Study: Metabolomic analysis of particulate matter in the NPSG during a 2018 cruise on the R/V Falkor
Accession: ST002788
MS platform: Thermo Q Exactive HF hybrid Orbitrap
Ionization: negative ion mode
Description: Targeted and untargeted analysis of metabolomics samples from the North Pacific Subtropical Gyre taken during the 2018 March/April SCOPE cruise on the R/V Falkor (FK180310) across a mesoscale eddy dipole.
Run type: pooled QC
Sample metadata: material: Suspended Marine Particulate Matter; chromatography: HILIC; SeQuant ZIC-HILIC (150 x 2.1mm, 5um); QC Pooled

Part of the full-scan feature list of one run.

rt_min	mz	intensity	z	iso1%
6.24	151.039	9.3e4	-	-
6.24	123.044	8.2e4	-	-
6.24	198.956	7.1e4	-	-
6.26	87.008	5.2e5	-	-
6.26	231.124	1.6e5	-	-
6.26	329.161	1.2e5	-	-
6.26	199.061	8.5e4	-	-
6.27	60.967	5.5e5	-	-
6.27	96.008	1.2e5	-	-
6.27	312.902	8.2e4	-	-
6.29	336.328	1.2e5	-	-
6.29	259.155	7.4e4	-	-
6.29	214.081	6.5e4	-	-
6.30	60.976	1.9e5	-	-
6.30	60.978	1.4e5	-	-
6.30	72.008	1.2e5	-	-
6.32	345.156	1.8e5	-	-
6.32	157.015	1.6e5	-	-
6.32	144.056	8.0e4	-	-
6.33	74.024	1.2e5	-	-
6.33	77.968	8.8e4	-	-
6.33	146.072	7.6e4	-	-
6.35	60.979	1.7e5	-	-
6.35	211.098	8.0e4	-	-
6.38	246.930	5.5e5	-	-
6.38	75.008	2.5e5	-	-
6.38	229.145	2.0e5	-	-
6.38	249.098	1.5e5	-	-
6.38	169.086	1.5e5	-	-
6.38	137.035	1.5e5	-	-
6.38	317.125	1.4e5	-	-
6.38	95.024	1.3e5	-	-
6.38	119.034	1.2e5	-	-
6.38	321.156	1.1e5	-	-
6.38	215.129	9.3e4	-	-
6.38	143.034	7.9e4	-	-
6.40	261.099	1.7e5	-	-
6.40	346.872	1.3e5	-	-
6.40	125.060	1.3e5	-	-
6.40	139.076	9.4e4	-	-
6.40	150.055	9.3e4	-	-
6.41	128.034	2.9e5	-	-
6.41	115.039	2.7e5	-	-
6.41	243.160	1.1e5	-	-
6.41	311.169	1.1e5	-	-
6.41	200.174	1.0e5	-	-
6.41	199.134	9.7e4	-	-
6.43	61.036	2.1e5	-	-
6.43	562.875	1.7e5	-	-
6.43	122.060	1.4e5	-	-
6.44	129.018	3.8e5	-	-
6.44	60.016	1.1e5	-	-
6.46	227.443	1.9e5	-	-
6.46	227.202	1.2e5	-	-
6.46	199.061	1.1e5	-	-
6.47	171.067	4.1e5	-	-
6.47	150.067	2.7e5	-	-
6.47	61.027	2.6e5	-	-
6.47	60.957	2.1e5	-	-
6.50	61.005	1.3e5	-	-
6.50	71.013	1.0e5	-	-
6.52	373.188	9.6e4	-	-
6.53	217.072	1.8e5	-	-
6.53	60.974	1.7e5	-	-
6.53	134.981	1.3e5	-	-
6.53	371.172	8.9e4	-	-
6.55	87.044	4.7e5	-	-
6.55	154.947	2.5e5	-	-
6.55	257.939	1.3e5	-	-
6.55	229.072	9.7e4	-	-
6.56	83.049	1.8e5	-	-
6.56	304.921	9.0e4	-	-
6.58	329.161	1.3e5	-	-
6.58	137.940	1.2e5	-	-
6.60	299.150	1.0e5	-	-
6.60	205.108	7.7e4	-	-
6.61	131.035	5.5e5	-	-
6.61	118.040	5.4e5	-	-
6.61	134.035	4.6e5	-	-
6.61	121.051	4.6e5	-	-
6.61	130.040	4.2e5	-	-
6.61	171.067	4.0e5	-	-
6.61	163.062	3.4e5	-	-
6.61	144.056	2.4e5	-	-
6.61	186.078	2.0e5	-	-
6.61	162.067	1.9e5	-	-
6.61	60.980	1.6e5	-	-
6.61	127.075	1.1e5	-	-
6.61	191.056	9.5e4	-	-
6.63	227.447	1.9e5	-	-
6.63	260.123	1.1e5	-	-
6.64	346.873	1.2e5	-	-
6.64	215.129	1.1e5	-	-
6.66	99.044	4.2e5	-	-
6.66	135.944	2.8e5	-	-
6.66	133.015	2.1e5	-	-
6.66	247.083	1.3e5	-	-
6.66	142.962	8.8e4	-	-
6.66	121.065	7.4e4	-	-
6.67	172.024	1.7e5	-	-
